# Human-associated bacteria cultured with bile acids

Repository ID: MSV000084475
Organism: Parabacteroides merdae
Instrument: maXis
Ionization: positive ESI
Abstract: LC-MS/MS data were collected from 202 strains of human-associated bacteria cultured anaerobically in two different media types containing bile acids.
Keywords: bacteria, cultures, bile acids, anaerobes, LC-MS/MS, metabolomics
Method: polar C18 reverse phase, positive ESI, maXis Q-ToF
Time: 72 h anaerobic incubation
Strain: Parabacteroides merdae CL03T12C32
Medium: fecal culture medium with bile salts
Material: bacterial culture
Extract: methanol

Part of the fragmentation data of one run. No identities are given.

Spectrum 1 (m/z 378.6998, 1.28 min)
**above 30% of base peak** 187.108, 200.128
**5-30%** 164.110, 171.075, 182.118, 201.131, 218.141, 244.165, 323.160, 341.172, 342.171, 359.184
**below 5%** 132.065, 301.188

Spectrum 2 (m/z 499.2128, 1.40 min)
**above 30% of base peak** 86.059, 143.080, 260.122
**5-30%** 152.055, 171.078, 227.143, 240.168, 243.105, 261.128, 276.102, 335.143, 407.079, 433.159, 484.301

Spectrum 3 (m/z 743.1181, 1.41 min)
**above 30% of base peak** 105.068, 122.096, 622.028
**5-30%** 229.111, 234.066, 242.183, 260.126, 269.102, 348.089, 368.029, 469.148, 595.203, 601.238, 623.040

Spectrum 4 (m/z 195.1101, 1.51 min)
**above 30% of base peak** 107.049, 135.045
**5-30%** 96.045, 98.059, 124.031, 133.017, 133.957, 134.904, 136.046, 136.930, 154.942, 158.009, 172.953, 188.927

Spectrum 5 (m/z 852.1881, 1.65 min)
**above 30% of base peak** 86.095, 229.156, 230.157, 231.168
**5-30%** 86.058, 132.066, 183.147, 226.114, 229.128, 385.193, 514.144, 558.578, 622.028, 681.095

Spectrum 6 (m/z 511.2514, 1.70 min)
**above 30% of base peak** 171.079, 173.091, 226.121, 233.104, 286.141, 383.195
**5-30%** 85.036, 114.052, 116.074, 165.110, 284.085, 377.153, 396.191, 419.351

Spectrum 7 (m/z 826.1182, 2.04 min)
**above 30% of base peak** 188.071, 622.028
**5-30%** 205.097, 623.036
**below 5%** 189.073

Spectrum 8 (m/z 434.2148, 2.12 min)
**above 30% of base peak** 188.070, 221.130
**5-30%** 85.041, 86.097, 126.059, 132.064, 144.068, 146.057, 189.070, 205.096, 230.086, 239.142, 240.145, 251.104

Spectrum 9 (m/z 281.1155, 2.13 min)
**above 30% of base peak** 120.080, 166.085
**5-30%** 84.079, 84.957, 86.058, 155.095, 173.060, 175.088, 177.140, 191.996, 192.049, 200.070, 256.083, 262.065

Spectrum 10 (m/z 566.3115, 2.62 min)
**above 30% of base peak** 169.132, 197.130, 338.136, 402.155, 437.201, 446.278, 525.310
**5-30%** 130.064, 260.126, 266.145, 393.219, 409.210, 410.249, 446.772

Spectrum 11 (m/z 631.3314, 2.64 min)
**above 30% of base peak** 337.192, 365.182, 422.202, 423.207
**5-30%** 169.136, 211.148, 266.117, 329.194, 364.193, 366.183, 394.210, 444.219, 507.290, 535.287

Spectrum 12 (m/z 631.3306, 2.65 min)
**above 30% of base peak** 266.113, 337.184, 422.202, 423.206
**5-30%** 86.095, 169.134, 211.141, 329.193, 364.188, 365.187, 394.210, 444.228, 457.152, 535.302
